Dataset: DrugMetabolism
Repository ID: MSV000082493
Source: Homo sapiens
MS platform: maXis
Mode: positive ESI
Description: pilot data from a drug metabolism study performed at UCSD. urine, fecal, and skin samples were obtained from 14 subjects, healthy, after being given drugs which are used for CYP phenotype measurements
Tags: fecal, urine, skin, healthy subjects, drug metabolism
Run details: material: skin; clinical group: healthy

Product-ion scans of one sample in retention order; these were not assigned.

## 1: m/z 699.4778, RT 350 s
strong (>30%): 699.477
medium (5-30%): 697.467
weak (<5%): 81.022 131.062 133.088 186.129 213.105 214.141 230.148 233.167 261.116 273.188 294.206 337.104 360.750 371.081 389.265 401.231 415.258 416.246 421.792 424.370 427.307 441.317 473.287 583.394 677.457 695.549 696.423 696.500 696.549 697.003 697.574 697.957

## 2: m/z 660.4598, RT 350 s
strong (>30%): 99.078 233.173 244.167 247.828 267.181 273.181 380.247 409.263 438.289 447.297
medium (5-30%): 101.089 115.071 117.089 157.098 175.128 186.123 215.147 248.167 305.868 351.723 371.242 380.752 389.252 409.763 438.784 467.307 467.809 496.339 496.838 505.336 525.345 525.846 554.380 657.490 658.464 658.492

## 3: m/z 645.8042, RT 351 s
strong (>30%): 108.081 115.072 117.087 137.104 166.127 175.131 233.173
medium (5-30%): 87.036 99.076 101.093 116.075 157.120 173.115 195.147 204.152 224.172 291.215 292.221 309.223 337.104 349.263 367.268 369.233 407.303 425.328 426.316 642.424 642.928 643.428 643.480 643.929
weak (<5%): 159.134 177.144 289.203 483.344 541.394

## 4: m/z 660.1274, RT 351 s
strong (>30%): 81.026 117.087 186.124 215.143 233.174 247.827 248.163 267.177 273.182 302.214 305.871 380.247 389.248 409.268 438.288 438.796 439.293 447.287 448.293 467.309 467.807 496.324 505.338 525.356 554.869 563.376 657.442 657.489 658.433
medium (5-30%): 157.122 177.119 351.725 408.259 466.295 553.362 554.375

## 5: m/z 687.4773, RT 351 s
strong (>30%): 115.070 117.087 175.133 185.114 186.123 243.157 244.164 389.249 684.460 684.953 685.459
medium (5-30%): 81.065 99.077 116.072 157.101 177.117 201.126 214.129 215.145 233.173 264.174 272.180 273.186 302.208 360.244 387.235 411.238 447.297 505.330 563.381 619.385 621.413 679.460 684.517 685.529 685.966

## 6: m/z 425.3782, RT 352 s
strong (>30%): 407.369 425.380
medium (5-30%): 149.130 175.145 177.162 180.989 189.162 191.177 203.178 205.192 215.180 217.194 219.173 245.226 271.241 408.375 411.367 423.332 423.363
weak (<5%): 109.099 119.081 133.098 135.112 147.082 148.116 187.140 192.178 206.195 219.206 221.185 243.211 255.210 285.249 349.188 409.361 423.254

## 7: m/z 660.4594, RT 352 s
strong (>30%): 87.039 117.086 175.133 186.120 215.145 233.175 247.832 248.163 380.248 389.252 409.265 438.287 438.790 447.296 467.305 496.327 525.348 657.495 658.432 658.928
medium (5-30%): 81.027 115.069 267.176 273.184 286.860 287.195 302.207 302.720 313.201 351.225 409.766 505.338 545.357 563.376 621.411 658.484

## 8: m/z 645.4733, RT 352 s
strong (>30%): 99.077 108.082 117.087 137.103 175.131 233.173
medium (5-30%): 87.039 101.093 115.072 118.090 157.120 159.136 166.126 176.136 195.150 204.151 234.178 291.214 320.240 337.115 349.266 407.292 425.311 483.353 642.424 642.927 643.461 645.464
weak (<5%): 173.116 215.163 217.176 292.218 369.224 465.345 541.395 643.586

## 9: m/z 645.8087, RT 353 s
strong (>30%): 108.082 117.088 137.103 175.131 233.174
medium (5-30%): 87.039 99.076 101.092 115.072 118.089 157.120 166.130 173.117 176.136 195.144 204.153 234.178 262.197 291.217 337.105 349.262 425.311 426.312 483.349 642.443 643.414 643.463 643.594
weak (<5%): 133.080 158.125 231.157 367.272 599.436 625.458 642.926 643.881

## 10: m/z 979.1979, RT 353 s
strong (>30%): 101.092 117.086 157.118 159.135 175.132 186.123 215.143 233.172 244.165 273.186 302.208 331.227 389.254 447.296 505.336 563.378 621.411 679.457 737.505 738.507 795.546 853.577 911.619
medium (5-30%): 81.025 87.040 99.075 115.073 235.164 291.217 360.249 427.295 622.425 680.458 796.546 969.661 975.151

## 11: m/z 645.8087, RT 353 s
strong (>30%): 108.082 115.072 117.087 137.104 175.131 233.175 337.102
medium (5-30%): 87.040 99.076 101.094 118.092 157.121 159.141 166.126 173.114 176.134 195.145 204.150 224.168 231.160 234.180 291.219 349.256 367.270 407.301 425.311 483.357 484.362 599.432 643.471
weak (<5%): 116.076 251.185 317.175 427.154 466.350 642.452

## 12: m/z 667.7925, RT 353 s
strong (>30%): 667.788
medium (5-30%): 137.103 665.457
weak (<5%): 87.039 97.060 108.080 117.086 157.118 166.126 175.131 176.133 193.775 231.154 233.171 244.167 267.180 273.180 305.884 325.193 325.894 365.137 387.208 389.251 431.106 447.289 451.332 467.302 563.376 605.457 643.597 664.480 665.410 665.741

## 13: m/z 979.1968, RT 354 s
strong (>30%): 99.078 117.088 157.118 175.132 186.121 206.138 215.142 244.165 264.181 273.186 302.208 331.228 389.253 447.294 505.335 563.376 621.422 679.460 737.500 795.544 853.589 911.622 969.670 975.655
medium (5-30%): 101.091 115.070 233.174 235.161 291.219 360.247 487.337 506.348 619.399 622.428 738.509 912.622

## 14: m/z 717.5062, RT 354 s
strong (>30%): 117.088 157.103 175.130 186.122 215.146 233.173 244.167 715.493
medium (5-30%): 81.024 89.055 99.076 101.095 115.072 159.138 177.113 243.169 255.156 273.190 302.207 302.713 313.202 325.195 389.249 390.257 393.297 447.294 505.339 506.349 545.358 561.371 563.387 621.435 622.416 680.444 715.407 717.500

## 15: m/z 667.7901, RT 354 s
strong (>30%): 667.789
medium (5-30%): 664.442 665.427 665.491
weak (<5%): 99.074 103.072 108.081 115.072 117.086 157.119 166.126 186.121 211.091 215.160 227.125 233.172 325.221 357.215 409.265 429.108 447.280 467.305 505.345 506.323 603.408 621.415 665.530

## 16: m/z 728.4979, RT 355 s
strong (>30%): 337.104 728.497
medium (5-30%): 338.108 413.266 724.966 725.481
weak (<5%): 293.188 339.114 475.232 721.133 724.467 725.422 725.552 725.983 726.510

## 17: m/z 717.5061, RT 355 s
strong (>30%): 99.077 117.088 186.122 215.143 244.166 273.184 302.206 505.332
medium (5-30%): 81.026 87.039 133.084 157.101 157.118 175.133 176.136 185.115 233.174 291.210 293.205 325.195 331.214 389.244 445.276 447.303 483.349 506.348 561.357 563.383 621.425 622.410 679.443 679.478 714.560 714.803 715.487 717.507

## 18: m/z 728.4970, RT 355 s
strong (>30%): 337.104 728.498
medium (5-30%): 338.112 724.963 725.468
weak (<5%): 157.105 175.133 186.121 197.075 197.111 205.200 215.151 217.101 233.174 244.170 255.153 261.127 339.111 413.266 425.393 505.347 621.435 658.081 704.228 707.427 724.417 724.467 725.540 725.835 725.975 726.047 726.432 726.479 726.519 726.544 726.980

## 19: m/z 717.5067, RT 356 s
strong (>30%): 117.087 157.101 175.132 186.122 215.144 233.171 244.162 273.186 447.294 505.334 563.377
medium (5-30%): 81.026 87.040 101.096 115.072 118.091 206.139 235.160 244.193 255.154 291.216 302.206 331.232 371.237 387.236 389.260 390.257 418.292 429.284 445.278 448.298 506.332 564.384 621.417 679.457 715.535

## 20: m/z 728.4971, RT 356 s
strong (>30%): 728.499
medium (5-30%): 724.970
weak (<5%): 99.077 117.088 149.094 272.182 302.215 302.714 322.235 337.107 338.108 371.239 397.788 415.356 430.287 447.306 507.357 520.030 677.783 679.469 693.900 702.452 718.505 720.314 724.412 724.462 724.524 724.922 725.397 725.465 725.522 725.974 726.002 726.465 726.507

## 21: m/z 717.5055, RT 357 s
strong (>30%): 117.088 175.130 186.122 215.143 244.166 273.185 447.294
medium (5-30%): 81.027 99.077 101.092 115.071 157.100 159.135 185.115 214.138 233.175 234.177 243.159 255.163 270.722 291.215 302.203 331.228 371.236 387.237 389.250 448.293 503.314 505.330 563.373 564.387 621.423 622.417 679.461 680.459 715.512

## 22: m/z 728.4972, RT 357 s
strong (>30%): 728.497
medium (5-30%): 724.969
weak (<5%): 101.080 101.091 117.088 157.119 159.132 175.129 186.125 200.125 227.133 244.167 273.186 302.200 338.105 353.236 415.362 417.200 447.297 619.087 679.462 683.001 717.515 724.474 725.462 725.526 725.990 726.468 726.542

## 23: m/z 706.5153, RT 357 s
strong (>30%): 108.082 115.072 117.088 137.103 157.121 175.130 204.153 233.173 291.218 365.137 702.957 703.451
medium (5-30%): 87.040 99.076 101.092 145.103 146.111 166.127 176.134 193.136 195.148 231.151 251.184 262.194 309.231 337.107 349.258 366.143 367.272 425.304 426.312 483.360 703.051 703.524 703.968 704.497

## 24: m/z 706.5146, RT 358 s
strong (>30%): 108.081 115.071 117.088 137.104 166.125 175.132 204.152 233.176 365.136
medium (5-30%): 87.040 99.076 101.092 133.083 157.120 173.118 176.135 195.148 224.165 234.183 251.184 262.195 291.221 291.717 292.218 309.222 320.235 349.254 366.138 367.265 368.271 541.403 702.956 703.460 703.957 704.464 704.518

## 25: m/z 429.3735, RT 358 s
strong (>30%): 393.355 411.364 412.366 427.358 429.376
medium (5-30%): 95.078 107.082 109.096 121.106 123.113 159.114 161.131 175.108 185.127 193.128 197.108 198.985 201.161 203.111 257.204 281.106 287.275 289.211 297.028 297.254 311.295 327.274 335.280 383.365 394.354 402.389 408.029 409.354 413.378 426.428 427.254

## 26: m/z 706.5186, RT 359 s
strong (>30%): 115.071 117.087 137.102 157.119 175.131 204.154 233.173 365.137
medium (5-30%): 87.039 99.077 101.090 108.081 116.078 159.136 166.128 186.123 195.145 200.122 224.177 231.157 234.177 262.195 291.214 291.719 349.260 366.144 367.141 367.269 425.305 702.951 703.459 703.508 703.547 704.439 704.478 704.523

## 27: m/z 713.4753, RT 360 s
strong (>30%): 713.472
medium (5-30%): 101.091 115.071 157.102 185.113 186.121 214.134 272.177 273.185 311.186 331.223 348.203 367.209 371.249 387.230 389.248 621.430 679.465 679.514 710.468 711.003 711.516 711.798 711.948
weak (<5%): 99.082 159.119 217.182 243.156 301.210 360.248 366.140 423.352 445.295 498.381 649.782 711.388

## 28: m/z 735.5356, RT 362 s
strong (>30%): 175.132 233.171 337.102 733.542
medium (5-30%): 87.038 99.077 108.082 115.069 117.087 137.104 155.097 157.122 159.135 166.126 167.131 176.135 204.153 208.032 224.173 234.164 262.195 287.193 291.213 291.715 307.215 349.251 365.141 367.278 389.262 465.343 488.350 731.868 732.471 732.553 732.994 733.486

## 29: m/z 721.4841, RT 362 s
strong (>30%): 721.486
medium (5-30%): 157.121 159.137 273.189 663.451 717.558 718.494 719.485
weak (<5%): 101.099 115.069 183.102 186.123 189.162 193.107 213.207 217.183 233.168 262.200 274.187 307.145 337.117 357.235 381.314 383.329 392.752 533.373 603.353 621.855 627.296 667.790 668.132 685.575 692.445 712.161 718.414 719.560

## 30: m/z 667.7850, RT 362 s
strong (>30%): 667.789
medium (5-30%): 99.078 108.085 117.089 137.104 166.122 175.132 233.172 267.175 291.216 380.245 445.268 664.485 665.448 665.498 665.531 665.793
weak (<5%): 101.090 115.069 133.082 186.124 232.132 247.168 279.201 305.883 351.121 351.183 409.756 413.255 425.310 483.377 505.330 545.372 561.374 664.440 666.125

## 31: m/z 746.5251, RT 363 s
strong (>30%): 117.087 186.122 215.144 244.165 273.187 302.212 505.336
medium (5-30%): 81.026 99.077 101.092 115.073 157.101 157.121 159.137 175.129 185.112 197.111 233.174 264.178 270.711 291.215 302.709 313.204 331.223 331.731 338.107 360.249 389.249 447.298 448.319 503.324 563.378 621.416 679.456 742.581 743.530

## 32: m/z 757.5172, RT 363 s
strong (>30%): 757.516
medium (5-30%): 117.088 175.132 233.176 755.602
weak (<5%): 99.075 108.083 115.069 166.124 217.104 234.183 293.047 302.206 331.207 363.907 409.276 411.361 423.278 443.223 445.241 447.298 480.294 491.367 503.321 563.375 571.157 702.884 753.611 753.950 754.174 754.459 754.562 754.618 755.047 755.501 755.541

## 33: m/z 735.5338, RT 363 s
strong (>30%): 115.073 117.088 137.102 157.121 166.126 175.132 204.151 233.172 291.221
medium (5-30%): 87.038 99.076 101.091 108.084 133.082 159.136 176.140 195.146 223.113 234.174 262.197 263.193 271.204 291.718 309.230 320.238 328.220 337.108 349.277 425.312 465.327 534.328 625.989 655.891 732.481 733.494 733.542

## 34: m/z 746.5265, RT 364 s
strong (>30%): 81.025 87.038 99.075 115.070 117.087 175.130 185.116 186.123 215.143 233.176 244.165 273.188 302.206 389.249 447.295 505.335
medium (5-30%): 101.094 157.104 157.120 206.140 243.159 302.709 331.210 331.229 360.253 387.229 418.298 445.276 563.377 564.379 619.410 621.416 679.460 735.481 737.496 743.494

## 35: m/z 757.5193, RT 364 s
strong (>30%): 757.517
medium (5-30%): 117.088 175.131
weak (<5%): 99.074 101.092 115.073 137.106 157.116 159.138 186.120 195.150 227.133 244.162 262.162 273.247 302.210 315.113 331.226 337.111 366.756 445.232 476.331 505.355 506.369 536.839 603.390 713.401 747.033 751.621 753.525 753.619 754.588 755.045 755.290 755.542 755.591

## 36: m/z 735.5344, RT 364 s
strong (>30%): 108.081 117.085 137.104 166.127 175.130 195.148 204.153 233.175 262.195 291.217
medium (5-30%): 87.038 99.075 115.072 133.078 157.121 159.134 176.137 205.152 231.158 234.178 291.720 292.229 309.225 320.229 349.256 365.132 367.268 391.317 421.234 425.315 483.352 484.360 589.434 733.484 733.531 733.583

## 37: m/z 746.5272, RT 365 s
strong (>30%): 99.075 117.087 157.100 175.130 185.113 186.123 215.143 244.165 273.187 389.255 505.335 621.415
medium (5-30%): 81.025 101.093 115.073 157.118 206.140 214.133 233.174 243.158 272.174 291.216 302.206 302.707 331.225 360.252 445.276 447.294 503.318 561.362 563.378 622.425 679.457 680.463 737.498 742.997

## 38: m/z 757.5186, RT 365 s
strong (>30%): 757.517
weak (<5%): 87.041 99.073 101.092 108.080 115.073 117.087 175.131 176.138 186.121 195.161 233.171 273.193 285.239 291.221 302.213 337.105 365.137 389.254 445.233 505.336 680.446 754.487 754.541 754.618 755.035 755.090 755.453 755.546 755.605 755.995

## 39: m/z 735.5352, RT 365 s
strong (>30%): 108.083 115.072 117.086 137.105 157.121 166.126 175.132 204.153 233.173 262.196 291.216
medium (5-30%): 87.039 99.076 101.096 118.092 159.136 167.130 173.116 176.132 195.148 231.158 234.171 235.174 251.187 283.262 291.718 292.216 309.225 320.239 349.263 367.271 407.300 425.313 732.481 732.549 733.510

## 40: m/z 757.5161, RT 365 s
strong (>30%): 757.517
weak (<5%): 81.026 83.078 87.039 115.072 117.085 137.105 159.137 175.133 186.124 215.142 233.177 244.171 291.216 302.205 311.215 331.220 337.099 365.138 389.249 421.348 445.227 563.379 621.418 737.675 753.477 754.022 754.532 755.038 755.538 755.595
